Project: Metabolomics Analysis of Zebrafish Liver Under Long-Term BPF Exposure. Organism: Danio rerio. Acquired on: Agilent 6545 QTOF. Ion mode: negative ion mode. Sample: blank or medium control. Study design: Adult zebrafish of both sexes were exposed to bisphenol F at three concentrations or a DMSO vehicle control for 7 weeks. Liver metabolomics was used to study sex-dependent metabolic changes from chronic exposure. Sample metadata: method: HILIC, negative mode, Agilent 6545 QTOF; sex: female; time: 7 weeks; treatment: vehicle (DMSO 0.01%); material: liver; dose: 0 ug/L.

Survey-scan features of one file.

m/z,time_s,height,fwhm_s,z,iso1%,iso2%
87.0,368,1.7e3,10,-,-,-
316.0,368,5.4e2,5,-,-,-
351.1,369,7.0e3,7,1,14,-
300.0,370,7.2e3,13,1,9,5
124.0,371,3.6e5,4,-,-,-
318.1,371,1.8e3,8,-,-,-
171.0,371,1.4e3,7,-,-,-
359.0,372,2.7e3,6,1,13,-
358.0,372,6.6e2,6,-,-,-
381.1,372,5.9e2,6,-,-,-
124.0,374,4.4e5,6,1,2,2
249.0,374,3.0e4,7,1,5,7
80.0,374,8.4e3,10,-,-,-
499.1,374,2.3e3,7,-,-,-
168.0,374,1.1e3,9,-,-,-
749.1,374,6.0e2,14,-,-,-
624.1,375,8.6e2,13,-,-,-
320.1,376,7.2e2,10,-,-,-
999.1,377,5.0e2,12,-,-,-
874.1,379,6.2e2,13,-,-,-
808.1,381,1.5e3,7,1,26,-
403.6,381,1.2e3,7,-,-,-
279.1,383,9.8e2,7,-,-,-
196.0,383,5.4e2,6,-,-,-
298.0,384,3.6e3,6,-,-,-
270.1,386,1.5e3,5,1,26,-
165.0,388,4.7e2,21,-,-,-
145.1,389,6.0e4,8,1,5,-
291.1,389,2.3e3,6,-,-,-
127.1,389,1.5e3,9,-,-,-
154.1,390,6.9e3,14,-,-,-
313.1,390,8.5e2,7,-,-,-
128.0,390,5.8e2,10,-,-,-
255.2,391,1.4e3,27,-,-,-
195.1,392,4.7e3,12,1,7,-
319.0,392,2.2e3,12,1,17,-
143.0,392,4.9e2,34,-,-,-
487.2,393,2.1e3,7,-,-,-
209.0,393,8.4e2,15,-,-,-
131.0,394,6.0e3,8,1,7,-
205.0,394,2.1e3,9,-,-,-
113.0,394,6.1e2,8,-,-,-
305.0,395,1.1e3,7,-,-,-
337.1,396,3.1e3,9,1,11,-
473.2,396,2.0e3,7,1,21,-
129.0,396,1.1e3,26,-,-,-
267.1,397,5.7e2,8,-,-,-
147.0,398,1.8e3,30,-,-,-
496.2,398,1.0e3,12,-,-,-
154.9,398,8.1e2,12,-,-,-
466.1,398,6.4e2,11,-,-,-
101.0,398,5.4e2,22,-,-,-
664.1,399,2.6e3,8,1,22,-
341.1,399,2.2e3,19,1,17,-
209.0,399,1.1e3,13,-,-,-
89.0,399,5.4e2,23,-,-,-
533.1,399,5.3e2,12,-,-,-
161.0,400,4.9e3,18,1,7,-
173.0,400,4.6e3,13,-,-,-
191.0,400,2.7e3,26,-,-,-
91.0,400,1.6e3,16,-,-,-
179.1,400,1.6e3,20,-,-,-
286.1,400,1.6e3,10,-,-,-
194.9,400,9.7e2,32,-,-,-
232.9,400,8.1e2,12,-,-,-
104.0,401,2.9e3,7,-,-,-
446.2,401,1.2e3,8,-,-,-
278.0,401,1.0e3,6,-,-,-
116.9,401,6.4e2,26,-,-,-
83.0,401,5.3e2,34,-,-,-
173.0,403,7.2e2,19,-,-,-
236.0,404,9.3e2,6,-,-,-
424.0,405,9.0e2,5,-,-,-
324.1,405,6.7e2,6,-,-,-
346.1,406,1.4e4,7,1,10,-
688.2,406,1.5e3,5,-,-,-
175.1,406,5.3e2,9,-,-,-
266.9,407,1.1e3,6,-,-,-
189.0,408,1.3e3,7,-,-,-
453.1,408,1.3e3,7,-,-,-
653.1,408,8.6e2,6,-,-,-
221.1,408,6.7e2,21,-,-,-
111.0,409,4.1e3,7,-,-,-
79.0,409,2.3e3,8,-,-,-
418.1,409,1.1e3,6,-,-,-
306.1,411,9.1e4,8,1,7,3
613.2,411,1.0e3,7,-,-,-
131.1,412,1.4e3,8,-,-,-
488.2,413,2.2e3,10,1,17,-
214.0,413,7.8e2,9,-,-,-
662.1,415,8.7e3,8,1,19,4
540.1,415,2.2e3,9,1,19,-
146.0,416,4.1e4,10,1,4,1
102.1,416,1.8e3,10,-,-,-
128.0,416,9.8e2,11,-,-,-
293.1,416,6.9e2,6,-,-,-
174.0,418,3.8e3,5,-,-,-
204.1,418,6.1e2,8,-,-,-
320.0,419,1.6e3,5,-,-,-
213.1,419,1.2e3,5,-,-,-
231.1,419,1.1e3,6,-,-,-
194.9,420,8.2e2,6,-,-,-
225.1,420,7.8e2,9,-,-,-
174.0,421,3.1e3,4,-,-,-
173.0,421,2.2e3,6,-,-,-
203.1,422,6.7e2,5,-,-,-
166.1,423,5.2e2,31,-,-,-
132.0,424,4.9e4,9,1,3,1
88.0,424,2.1e3,10,-,-,-
255.2,424,1.5e3,569,-,-,-
91.0,425,1.5e3,17,-,-,-
115.0,426,5.6e2,10,-,-,-
97.0,427,1.6e4,8,-,-,-
182.1,427,4.8e3,8,-,-,-
79.0,427,2.4e3,8,-,-,-
123.0,427,1.3e3,8,-,-,-
124.0,427,5.8e2,6,-,-,-
244.1,428,1.9e4,8,1,7,-
96.0,428,1.7e3,8,-,-,-
228.1,428,1.4e3,8,-,-,-
167.0,428,8.5e2,8,-,-,-
168.0,428,6.1e2,8,-,-,-
548.2,428,5.4e2,6,-,-,-
280.0,428,5.2e2,6,-,-,-
117.0,429,5.4e3,5,-,-,-
103.0,429,7.3e2,11,-,-,-
168.0,430,2.0e3,7,-,-,-
154.1,430,1.6e3,13,-,-,-
171.0,433,5.1e3,7,-,-,-
558.1,435,2.0e3,8,1,17,-
145.0,436,2.0e4,8,1,5,14
101.0,436,4.0e3,8,-,-,-
649.2,436,1.1e3,6,-,-,-
173.0,437,1.1e3,11,-,-,-
323.0,438,3.2e3,9,1,12,-
194.9,438,4.8e2,24,-,-,-
169.0,440,8.1e2,8,-,-,-
189.1,441,5.8e2,6,-,-,-
342.1,441,5.5e2,19,-,-,-
160.0,441,5.2e2,6,-,-,-
171.0,442,1.1e3,8,-,-,-
606.1,443,1.8e4,7,1,13,3
190.0,443,2.8e3,7,-,-,-
172.0,443,1.6e3,7,-,-,-
487.1,443,8.6e2,8,-,-,-
503.2,444,8.3e3,18,1,17,4
161.0,445,2.5e3,19,-,-,-
425.1,445,8.6e2,14,-,-,-
426.0,446,4.6e3,10,1,12,-
341.1,446,4.2e3,18,-,-,-
210.0,446,2.2e3,8,-,-,-
443.1,446,8.5e2,17,-,-,-
383.1,446,7.6e2,16,-,-,-
851.2,447,7.6e2,8,-,-,-
347.0,448,2.6e4,8,1,8,2
229.0,450,8.8e2,10,-,-,-
613.1,450,7.8e2,6,-,-,-
445.0,452,6.1e2,6,-,-,-
237.0,452,5.7e2,5,-,-,-
106.0,453,6.3e2,14,-,-,-
124.0,453,4.6e2,11,-,-,-
115.0,455,3.6e3,15,-,-,-
222.0,455,7.8e2,10,-,-,-
89.0,456,6.8e2,18,-,-,-
84.0,457,5.8e3,522,-,-,-
71.0,457,7.3e2,13,-,-,-
133.0,458,7.9e4,13,1,3,5
97.0,458,9.7e3,14,-,-,-
153.0,458,2.1e3,9,-,-,-
231.0,458,1.3e3,9,-,-,-
196.0,458,9.8e2,8,-,-,-
254.9,458,8.2e2,14,-,-,-
174.9,458,7.7e2,18,-,-,-
140.0,458,6.5e2,9,-,-,-
207.0,459,3.8e3,10,1,8,-
194.9,459,1.6e3,9,-,-,-
292.9,459,1.0e3,10,-,-,-
79.0,460,2.5e3,15,-,-,-
196.9,460,5.4e2,14,-,-,-
357.0,463,1.6e3,8,-,-,-
259.0,465,3.3e3,13,-,-,-
289.0,471,1.7e3,8,-,-,-
565.0,472,2.5e4,8,1,12,3
665.2,473,5.7e3,15,1,23,7
403.0,474,4.9e2,8,-,-,-
169.0,477,2.0e4,7,1,3,3
185.0,478,1.4e3,6,-,-,-
362.1,479,1.2e3,8,-,-,-
506.0,481,3.3e3,17,1,13,-
173.0,484,1.8e3,18,-,-,-
139.0,485,7.6e2,9,-,-,-
91.0,487,1.6e3,79,-,-,-
259.0,488,6.5e3,8,1,9,-
173.0,489,9.9e2,7,-,-,-
744.1,492,1.1e3,8,-,-,-
101.0,494,3.1e3,14,-,-,-
97.0,494,2.8e3,13,-,-,-
371.5,494,1.5e3,9,-,-,-
145.0,496,6.1e2,14,-,-,-
182.9,500,8.8e2,4,-,-,-
